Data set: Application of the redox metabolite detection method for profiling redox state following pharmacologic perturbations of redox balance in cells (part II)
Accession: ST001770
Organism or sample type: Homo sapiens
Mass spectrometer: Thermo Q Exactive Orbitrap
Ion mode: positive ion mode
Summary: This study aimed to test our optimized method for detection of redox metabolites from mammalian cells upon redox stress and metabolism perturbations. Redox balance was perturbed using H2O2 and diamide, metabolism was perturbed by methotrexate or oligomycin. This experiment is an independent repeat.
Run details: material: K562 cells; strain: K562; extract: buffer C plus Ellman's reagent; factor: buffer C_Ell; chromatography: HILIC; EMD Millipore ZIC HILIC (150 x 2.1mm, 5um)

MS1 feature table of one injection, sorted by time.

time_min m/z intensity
17.91 162.929 1.3e5
18.02 174.947 5.9e4
18.02 178.956 4.5e4
18.02 153.127 4.4e4
18.05 709.933 9.8e4
18.05 285.199 7.0e4
18.09 621.442 7.3e4
18.13 296.926 1.4e5
18.13 102.013 9.6e4
18.13 220.937 5.6e4
18.16 143.039 4.3e5
18.20 178.969 5.7e4
18.24 710.076 7.8e4
18.24 198.962 4.7e4
18.27 278.927 4.5e4
18.38 621.317 4.5e4
18.42 140.971 3.3e5
18.42 157.133 1.6e5
18.42 181.939 1.1e5
18.42 184.181 1.1e5
18.42 210.196 9.6e4
18.42 200.951 7.9e4
18.42 621.442 7.5e4
18.42 159.149 6.8e4
18.42 710.219 6.2e4
18.42 285.183 4.5e4
18.45 155.107 7.1e4
18.45 214.939 6.5e4
18.45 367.295 5.0e4
18.45 183.939 4.7e4
18.45 212.084 4.4e4
18.45 463.146 4.3e4
18.49 362.897 7.0e4
18.49 220.897 4.5e4
18.53 164.930 2.8e5
18.53 218.948 2.0e5
18.53 136.950 8.2e4
18.53 284.920 6.4e4
18.53 280.911 5.3e4
18.53 240.930 5.0e4
18.53 224.909 4.6e4
18.56 140.971 3.9e5
18.56 180.964 3.2e5
18.56 202.921 2.5e5
18.56 186.912 2.2e5
18.56 226.904 2.0e5
18.56 268.893 1.6e5
18.56 206.943 1.2e5
18.56 226.936 8.0e4
18.56 144.927 6.8e4
18.56 306.902 6.1e4
18.56 272.914 4.7e4
18.56 398.873 4.4e4
18.60 378.879 1.6e5
18.60 266.896 1.4e5
18.60 414.849 1.1e5
18.60 312.907 9.5e4
18.60 546.793 9.0e4
18.60 332.868 9.0e4
18.60 89.107 8.9e4
18.60 250.050 7.6e4
18.60 292.908 7.5e4
18.60 352.899 7.4e4
18.60 282.221 5.1e4
18.60 358.879 4.4e4
18.64 484.843 1.4e5
18.64 444.850 1.1e5
18.64 531.816 1.0e5
18.64 590.807 1.0e5
18.64 418.871 9.2e4
18.64 652.758 7.3e4
18.64 524.836 7.1e4
18.64 656.777 6.3e4
18.64 586.785 5.6e4
18.64 480.821 4.9e4
18.67 551.812 9.0e4
18.67 541.235 5.2e4
18.71 159.117 1.2e5
18.75 163.075 7.7e4
18.75 171.100 4.5e4
18.78 128.947 7.2e5
18.78 582.272 2.1e5
18.78 296.051 1.6e5
18.78 256.058 1.4e5
18.78 753.743 8.6e4
18.78 317.191 8.6e4
18.82 236.072 9.8e4
18.82 140.068 9.7e4
18.85 274.935 3.1e5
18.85 128.963 2.8e5
18.85 162.953 1.3e5
18.85 970.746 1.2e5
18.89 466.855 8.0e5
18.89 425.867 5.4e5
18.89 645.810 5.3e5
18.89 678.769 3.4e5
18.89 939.746 3.4e5
18.89 464.858 3.2e5
18.89 572.851 2.0e5
18.89 784.743 1.7e5
